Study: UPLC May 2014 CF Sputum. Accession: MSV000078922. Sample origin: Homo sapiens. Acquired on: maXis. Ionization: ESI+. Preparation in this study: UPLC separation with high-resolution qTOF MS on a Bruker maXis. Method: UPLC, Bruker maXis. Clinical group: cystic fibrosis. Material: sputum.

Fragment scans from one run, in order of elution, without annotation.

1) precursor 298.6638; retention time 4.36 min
M/Z & I(rel) \\
107.0825 & 398 \\
112.0298 & 244 \\
131.0702 & 240 \\
135.0186 & 240 \\
138.0460 & 297 \\
159.0541 & 228 \\
205.1343 & 317 \\
206.1428 & 268 \\
209.0579 & 1000 \\
229.1535 & 228 \\

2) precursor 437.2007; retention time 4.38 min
M/Z & I(rel) \\
112.9952 & 491 \\
159.8725 & 556 \\
234.1710 & 528 \\
271.0689 & 651 \\
283.0557 & 491 \\
303.1187 & 1000 \\
304.1257 & 594 \\
328.9216 & 491 \\
329.0081 & 481 \\
343.1507 & 707 \\

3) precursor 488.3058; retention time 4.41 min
M/Z & I(rel) \\
112.1177 & 625 \\
135.0825 & 750 \\
245.1442 & 725 \\
300.0054 & 650 \\
318.1318 & 725 \\
341.1794 & 587 \\
341.8666 & 587 \\
355.1561 & 575 \\
413.2574 & 1000 \\
431.9305 & 575 \\

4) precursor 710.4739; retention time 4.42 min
M/Z & I(rel) \\
144.0771 & 326 \\
146.0962 & 290 \\
195.0202 & 285 \\
229.1113 & 238 \\
313.9607 & 254 \\
328.3882 & 275 \\
387.1960 & 238 \\
437.1927 & 1000 \\
438.2069 & 254 \\
632.9495 & 238 \\

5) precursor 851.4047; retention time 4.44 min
M/Z & I(rel) \\
101.0106 & 211 \\
172.0718 & 211 \\
232.1916 & 197 \\
252.0508 & 188 \\
268.2804 & 188 \\
437.1952 & 1000 \\
438.1873 & 256 \\
807.9935 & 256 \\
808.0560 & 278 \\
842.0082 & 247 \\

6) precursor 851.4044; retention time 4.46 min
M/Z & I(rel) \\
290.1585 & 352 \\
360.1789 & 352 \\
437.1904 & 1000 \\
641.3817 & 365 \\
662.7367 & 365 \\
688.2755 & 365 \\
786.9539 & 345 \\
808.0105 & 689 \\
808.0839 & 338 \\
849.4036 & 427 \\

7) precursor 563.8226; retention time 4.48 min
M/Z & I(rel) \\
65.0465 & 607 \\
155.0999 & 595 \\
171.0586 & 1000 \\
201.1064 & 655 \\
201.1290 & 619 \\
207.0740 & 690 \\
233.1347 & 595 \\
471.3008 & 667 \\
472.3055 & 607 \\
497.5151 & 607 \\

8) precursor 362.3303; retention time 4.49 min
M/Z & I(rel) \\
123.0794 & 349 \\
129.0149 & 280 \\
181.0220 & 290 \\
189.0548 & 280 \\
191.0586 & 371 \\
194.9931 & 285 \\
208.9787 & 333 \\
256.2680 & 398 \\
300.2875 & 1000 \\
301.2994 & 328 \\

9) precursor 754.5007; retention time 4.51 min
M/Z & I(rel) \\
98.0647 & 234 \\
120.0802 & 239 \\
172.0979 & 252 \\
221.9243 & 367 \\
242.9761 & 257 \\
250.0124 & 229 \\
297.2600 & 261 \\
340.2812 & 1000 \\
437.1918 & 509 \\
558.3213 & 275 \\

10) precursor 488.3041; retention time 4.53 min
M/Z & I(rel) \\
104.0690 & 126 \\
254.8871 & 128 \\
261.1021 & 128 \\
307.0201 & 123 \\
318.2490 & 121 \\
371.1979 & 123 \\
397.1384 & 146 \\
413.2632 & 230 \\
470.3027 & 165 \\
488.2992 & 1000 \\

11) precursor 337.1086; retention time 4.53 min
M/Z & I(rel) \\
131.0056 & 409 \\
131.0534 & 465 \\
146.9724 & 386 \\
151.0112 & 606 \\
169.0197 & 606 \\
171.0647 & 1000 \\
203.0030 & 394 \\
227.1832 & 417 \\
243.1682 & 480 \\
261.0828 & 386 \\

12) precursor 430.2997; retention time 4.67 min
M/Z & I(rel) \\
109.0981 & 663 \\
119.0860 & 837 \\
121.0671 & 521 \\
135.0777 & 1000 \\
136.9851 & 541 \\
147.0616 & 541 \\
248.0326 & 582 \\
286.9128 & 551 \\
312.9822 & 592 \\
412.2784 & 561 \\

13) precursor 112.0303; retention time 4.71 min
M/Z & I(rel) \\
90.0387 & 316 \\
98.9757 & 1000 \\

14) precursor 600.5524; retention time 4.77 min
M/Z & I(rel) \\
157.0169 & 458 \\
187.0241 & 203 \\
287.1721 & 225 \\
437.1885 & 443 \\
438.1972 & 269 \\
459.3328 & 210 \\
554.5172 & 1000 \\
554.8920 & 214 \\
555.0122 & 472 \\
555.5242 & 472 \\

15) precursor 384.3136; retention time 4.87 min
M/Z & I(rel) \\
68.9128 & 1000 \\
119.0843 & 879 \\
131.0033 & 793 \\
163.0790 & 810 \\
187.1568 & 862 \\
208.0800 & 914 \\
221.1223 & 931 \\
292.9255 & 896 \\
313.1897 & 845 \\
324.3365 & 983 \\

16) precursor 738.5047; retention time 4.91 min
M/Z & I(rel) \\
187.0507 & 199 \\
238.1220 & 179 \\
245.1598 & 235 \\
331.7080 & 223 \\
437.1921 & 1000 \\
438.1971 & 291 \\
510.2895 & 195 \\
527.7883 & 183 \\
644.1946 & 187 \\
686.1123 & 219 \\

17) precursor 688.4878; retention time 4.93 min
M/Z & I(rel) \\
171.0638 & 101 \\
274.2738 & 1000 \\
275.2682 & 125 \\
277.2121 & 88 \\
324.1360 & 89 \\
495.1144 & 86 \\
502.7804 & 84 \\
504.3734 & 94 \\
539.0627 & 91 \\
623.1431 & 89 \\

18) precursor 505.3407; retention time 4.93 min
M/Z & I(rel) \\
166.0430 & 1000 \\
231.1293 & 500 \\
236.1715 & 533 \\
301.1476 & 755 \\
323.3918 & 511 \\
341.2411 & 822 \\
369.8546 & 667 \\
417.2876 & 567 \\
437.1958 & 722 \\
437.2425 & 1000 \\

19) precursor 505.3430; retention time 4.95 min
M/Z & I(rel) \\
119.0823 & 743 \\
187.0262 & 824 \\
187.0915 & 797 \\
314.6870 & 838 \\
341.2309 & 730 \\
342.2344 & 743 \\
374.6961 & 784 \\
413.2639 & 1000 \\
437.1865 & 824 \\
503.2730 & 824 \\

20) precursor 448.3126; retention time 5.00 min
M/Z & I(rel) \\
123.1147 & 979 \\
145.1041 & 774 \\
158.0777 & 925 \\
171.0600 & 699 \\
213.1685 & 774 \\
225.1680 & 893 \\
227.1827 & 1000 \\
273.1219 & 699 \\
319.2408 & 871 \\
337.2493 & 764 \\

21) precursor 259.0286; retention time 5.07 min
M/Z & I(rel) \\
94.0194 & 275 \\
103.0231 & 464 \\
112.9948 & 252 \\
131.0035 & 1000 \\
131.0335 & 257 \\
140.0417 & 491 \\
166.9749 & 360 \\
168.0539 & 279 \\
187.9955 & 234 \\
214.9828 & 239 \\

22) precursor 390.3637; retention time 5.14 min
M/Z & I(rel) \\
132.1049 & 444 \\
149.0236 & 1000 \\
197.9356 & 452 \\
208.0370 & 452 \\
231.9340 & 460 \\
243.9378 & 403 \\
246.0074 & 427 \\
285.2983 & 492 \\
328.3174 & 943 \\
335.3138 & 411 \\

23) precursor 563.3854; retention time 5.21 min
M/Z & I(rel) \\
112.8452 & 851 \\
169.0180 & 716 \\
171.0482 & 676 \\
208.0771 & 676 \\
240.1267 & 649 \\
301.0016 & 729 \\
310.2758 & 689 \\
354.9710 & 649 \\
379.8481 & 987 \\
471.2975 & 1000 \\

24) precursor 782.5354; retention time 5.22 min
M/Z & I(rel) \\
203.1078 & 208 \\
206.0685 & 240 \\
241.9883 & 236 \\
245.0975 & 224 \\
273.1052 & 272 \\
292.9765 & 212 \\
368.3128 & 1000 \\
368.3875 & 216 \\
369.3110 & 256 \\
437.2014 & 360 \\

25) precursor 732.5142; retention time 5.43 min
M/Z & I(rel) \\
148.0422 & 69 \\
206.0703 & 112 \\
236.0829 & 57 \\
318.2993 & 1000 \\
318.3648 & 66 \\
319.3000 & 152 \\
437.1939 & 122 \\
438.2305 & 63 \\
590.5045 & 63 \\
729.3511 & 58 \\

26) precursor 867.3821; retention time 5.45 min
M/Z & I(rel) \\
251.1362 & 68 \\
305.3538 & 68 \\
340.3539 & 59 \\
372.6977 & 57 \\
444.6940 & 68 \\
453.1660 & 1000 \\
454.1702 & 213 \\
454.2674 & 58 \\
455.1718 & 211 \\
581.2932 & 57 \\

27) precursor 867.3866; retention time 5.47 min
M/Z & I(rel) \\
361.6903 & 64 \\
363.1703 & 69 \\
451.2148 & 106 \\
452.2158 & 76 \\
453.1672 & 1000 \\
454.1691 & 243 \\
455.1699 & 220 \\
596.2398 & 93 \\
641.8456 & 83 \\
671.8750 & 74 \\

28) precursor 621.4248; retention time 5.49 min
M/Z & I(rel) \\
112.9890 & 366 \\
131.0001 & 1000 \\
147.8197 & 305 \\
335.1538 & 293 \\
429.8711 & 341 \\
442.9219 & 293 \\
446.0282 & 329 \\
480.9922 & 317 \\
526.5023 & 787 \\
528.9861 & 329 \\

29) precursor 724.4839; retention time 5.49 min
M/Z & I(rel) \\
282.1167 & 116 \\
294.2918 & 101 \\
294.7013 & 103 \\
342.9301 & 93 \\
437.1920 & 1000 \\
437.3030 & 103 \\
438.1936 & 432 \\
439.2041 & 99 \\
453.1914 & 109 \\
635.2080 & 93 \\

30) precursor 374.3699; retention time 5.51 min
M/Z & I(rel) \\
102.0906 & 263 \\
115.0357 & 249 \\
145.0335 & 249 \\
146.1179 & 282 \\
154.8023 & 258 \\
159.0216 & 225 \\
188.0365 & 451 \\
299.9091 & 239 \\
306.2820 & 253 \\
312.3248 & 1000 \\

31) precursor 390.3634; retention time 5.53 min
M/Z & I(rel) \\
132.1048 & 363 \\
149.0268 & 229 \\
153.9523 & 253 \\
181.9784 & 233 \\
259.1426 & 265 \\
270.1202 & 241 \\
284.2985 & 269 \\
328.3216 & 1000 \\
329.3152 & 363 \\
390.3599 & 428 \\

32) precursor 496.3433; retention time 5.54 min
M/Z & I(rel) \\
104.1071 & 299 \\
184.0736 & 1000 \\
185.0846 & 158 \\
195.0980 & 164 \\
233.0588 & 141 \\
328.3846 & 147 \\
365.1393 & 170 \\
372.9276 & 147 \\
386.2067 & 161 \\
437.1896 & 469 \\

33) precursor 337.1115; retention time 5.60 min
M/Z & I(rel) \\
95.0848 & 567 \\
116.0252 & 536 \\
123.0486 & 608 \\
131.0003 & 1000 \\
133.0459 & 587 \\
150.0546 & 557 \\
163.1248 & 567 \\
171.0610 & 959 \\
172.9493 & 546 \\
267.0864 & 557 \\

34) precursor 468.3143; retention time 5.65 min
M/Z & I(rel) \\
125.0017 & 238 \\
171.0660 & 466 \\
184.0739 & 1000 \\
238.1159 & 254 \\
285.2393 & 259 \\
305.1382 & 238 \\
315.0611 & 264 \\
317.1681 & 244 \\
365.8465 & 306 \\
376.2142 & 270 \\

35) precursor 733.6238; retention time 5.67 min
M/Z & I(rel) \\
133.0877 & 233 \\
144.0819 & 193 \\
165.0936 & 183 \\
177.1372 & 207 \\
206.0684 & 187 \\
221.1191 & 210 \\
273.1057 & 257 \\
280.1661 & 230 \\
316.3236 & 293 \\
437.1941 & 1000 \\

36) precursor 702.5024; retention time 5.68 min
M/Z & I(rel) \\
106.0888 & 203 \\
226.9464 & 203 \\
237.0522 & 216 \\
286.3079 & 944 \\
287.3121 & 485 \\
288.2922 & 1000 \\
289.3013 & 277 \\
356.1598 & 247 \\
437.1915 & 286 \\
554.5358 & 234 \\

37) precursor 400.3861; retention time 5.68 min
M/Z & I(rel) \\
101.0884 & 261 \\
102.0905 & 266 \\
119.0864 & 282 \\
131.0806 & 255 \\
139.0148 & 255 \\
230.1350 & 340 \\
268.0424 & 266 \\
310.9204 & 277 \\
336.7607 & 261 \\
338.3346 & 1000 \\

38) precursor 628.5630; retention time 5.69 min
M/Z & I(rel) \\
168.0989 & 384 \\
175.1079 & 489 \\
177.1081 & 1000 \\
188.1020 & 414 \\
239.1355 & 466 \\
270.8985 & 504 \\
327.3044 & 391 \\
460.9191 & 384 \\
526.5083 & 384 \\
527.0027 & 398 \\

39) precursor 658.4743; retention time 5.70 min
M/Z & I(rel) \\
104.1075 & 252 \\
225.8006 & 261 \\
244.2648 & 1000 \\
245.2936 & 225 \\
344.1276 & 239 \\
437.1956 & 437 \\
437.2615 & 221 \\
438.1924 & 225 \\
508.7678 & 239 \\
654.9684 & 225 \\

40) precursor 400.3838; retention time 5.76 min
M/Z & I(rel) \\
119.0994 & 500 \\
150.1105 & 730 \\
196.9798 & 560 \\
216.0977 & 510 \\
251.1326 & 560 \\
283.9763 & 660 \\
298.3405 & 510 \\
338.3382 & 1000 \\
344.2564 & 560 \\
398.3588 & 520 \\

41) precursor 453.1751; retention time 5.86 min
M/Z & I(rel) \\
144.9519 & 444 \\
151.0132 & 387 \\
171.0775 & 444 \\
195.0006 & 419 \\
224.9945 & 452 \\
234.8927 & 395 \\
254.1921 & 436 \\
285.0160 & 411 \\
451.2138 & 1000 \\
453.1718 & 879 \\

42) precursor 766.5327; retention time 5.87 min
M/Z & I(rel) \\
300.1705 & 40 \\
352.3182 & 95 \\
356.3504 & 61 \\
357.3540 & 39 \\
360.1409 & 41 \\
437.1927 & 1000 \\
438.1997 & 229 \\
438.2442 & 67 \\
439.2072 & 109 \\
512.5419 & 42 \\

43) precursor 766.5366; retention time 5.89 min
M/Z & I(rel) \\
135.0024 & 36 \\
303.1405 & 35 \\
349.2216 & 34 \\
352.3200 & 31 \\
354.3284 & 34 \\
356.3494 & 115 \\
437.1900 & 1000 \\
437.4342 & 33 \\
438.1940 & 187 \\
439.1974 & 49 \\

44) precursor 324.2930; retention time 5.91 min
M/Z & I(rel) \\
103.0814 & 410 \\
110.9920 & 359 \\
112.9891 & 1000 \\
157.0185 & 577 \\
158.9964 & 378 \\
175.0286 & 590 \\
187.0285 & 872 \\
193.0868 & 372 \\
205.0336 & 513 \\
233.0336 & 539 \\

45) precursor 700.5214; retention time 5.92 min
M/Z & I(rel) \\
103.0330 & 69 \\
286.3090 & 1000 \\
287.3120 & 138 \\
303.3311 & 78 \\
344.8915 & 70 \\
396.3738 & 81 \\
437.1898 & 180 \\
438.2039 & 72 \\
439.1841 & 77 \\
681.0071 & 70 \\

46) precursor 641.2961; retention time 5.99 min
M/Z & I(rel) \\
102.0673 & 352 \\
115.0357 & 368 \\
133.0789 & 494 \\
146.0925 & 621 \\
188.1038 & 632 \\
240.1330 & 385 \\
298.1659 & 533 \\
434.1861 & 1000 \\
437.1833 & 385 \\
639.4258 & 423 \\

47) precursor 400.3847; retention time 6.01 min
M/Z & I(rel) \\
102.0886 & 211 \\
136.0720 & 197 \\
183.9634 & 231 \\
232.9617 & 264 \\
242.2637 & 187 \\
296.2928 & 194 \\
336.3227 & 264 \\
338.3447 & 1000 \\
340.3532 & 324 \\
382.3675 & 221 \\

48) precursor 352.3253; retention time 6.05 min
M/Z & I(rel) \\
131.0018 & 1000 \\
131.0261 & 530 \\
136.9315 & 435 \\
159.0817 & 417 \\
166.9762 & 557 \\
192.9519 & 539 \\
206.9715 & 496 \\
208.0284 & 496 \\
223.0475 & 965 \\
336.3299 & 539 \\

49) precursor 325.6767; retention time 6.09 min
M/Z & I(rel) \\
112.0292 & 214 \\
114.0227 & 196 \\
142.0413 & 229 \\
143.0027 & 221 \\
157.0180 & 232 \\
205.0399 & 275 \\
231.1351 & 196 \\
233.0345 & 1000 \\
310.3093 & 600 \\
319.2037 & 214 \\

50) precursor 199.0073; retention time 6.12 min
M/Z & I(rel) \\
83.0296 & 255 \\
112.9888 & 358 \\
113.1220 & 416 \\
124.0762 & 263 \\
131.0032 & 321 \\
132.9654 & 328 \\
140.0811 & 117 \\
148.9783 & 1000 \\
150.9739 & 161 \\
158.9702 & 234 \\

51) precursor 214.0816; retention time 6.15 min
M/Z & I(rel) \\
94.0155 & 415 \\
96.0040 & 500 \\
100.9844 & 443 \\
103.0208 & 1000 \\
111.0066 & 594 \\
112.0292 & 453 \\
112.9962 & 472 \\
130.9975 & 434 \\
138.9866 & 490 \\
193.0452 & 443 \\

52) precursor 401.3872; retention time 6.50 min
M/Z & I(rel) \\
211.0853 & 284 \\
247.1127 & 284 \\
263.9695 & 284 \\
283.2709 & 469 \\
296.2964 & 825 \\
338.3417 & 1000 \\
339.3490 & 820 \\
340.3526 & 559 \\
382.3627 & 407 \\
401.3813 & 521 \\

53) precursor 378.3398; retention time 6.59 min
M/Z & I(rel) \\
172.9572 & 935 \\
177.0077 & 787 \\
193.0869 & 787 \\
210.9727 & 885 \\
243.0226 & 771 \\
285.0869 & 869 \\
313.3481 & 1000 \\
317.2814 & 902 \\
318.0540 & 787 \\
321.2464 & 968 \\

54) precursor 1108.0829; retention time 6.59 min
M/Z & I(rel) \\
58.0542 & 252 \\
104.1074 & 332 \\
186.0812 & 224 \\
187.0577 & 1000 \\
189.0631 & 201 \\
544.3339 & 201 \\
623.3572 & 210 \\
894.1009 & 220 \\
965.1970 & 262 \\
968.8204 & 271 \\

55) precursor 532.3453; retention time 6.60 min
M/Z & I(rel) \\
194.9984 & 782 \\
327.2891 & 647 \\
340.2889 & 597 \\
437.1870 & 630 \\
441.2913 & 966 \\
443.1811 & 782 \\
443.2305 & 681 \\
461.1880 & 1000 \\
471.2778 & 849 \\
475.2748 & 538 \\

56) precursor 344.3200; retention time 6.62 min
M/Z & I(rel) \\
157.0170 & 346 \\
159.1244 & 346 \\
197.1867 & 333 \\
204.9626 & 429 \\
214.9888 & 327 \\
231.0055 & 321 \\
249.1110 & 333 \\
283.2612 & 1000 \\
284.2686 & 570 \\
294.2817 & 321 \\

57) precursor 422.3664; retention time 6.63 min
M/Z & I(rel) \\
117.0426 & 1000 \\
121.0671 & 777 \\
146.9787 & 714 \\
185.0112 & 857 \\
220.9359 & 809 \\
240.3024 & 936 \\
331.1975 & 777 \\
383.4334 & 730 \\
384.1151 & 730 \\
419.4307 & 793 \\

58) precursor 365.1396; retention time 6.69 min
M/Z & I(rel) \\
125.0016 & 531 \\
135.1180 & 558 \\
136.9316 & 487 \\
150.0862 & 496 \\
176.9970 & 496 \\
228.9777 & 1000 \\
275.0939 & 496 \\
275.1236 & 531 \\
286.2495 & 487 \\
363.1633 & 708 \\

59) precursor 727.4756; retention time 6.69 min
M/Z & I(rel) \\
125.0350 & 793 \\
171.0612 & 862 \\
183.8042 & 828 \\
213.0774 & 845 \\
291.2312 & 879 \\
401.9514 & 811 \\
485.3013 & 828 \\
494.1855 & 828 \\
495.2690 & 914 \\
639.2774 & 1000 \\

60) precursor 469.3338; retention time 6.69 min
M/Z & I(rel) \\
153.0974 & 631 \\
171.0690 & 1000 \\
191.0256 & 536 \\
267.0928 & 595 \\
270.1725 & 643 \\
287.0574 & 524 \\
288.1635 & 524 \\
377.2792 & 571 \\
423.3123 & 571 \\
439.3134 & 548 \\
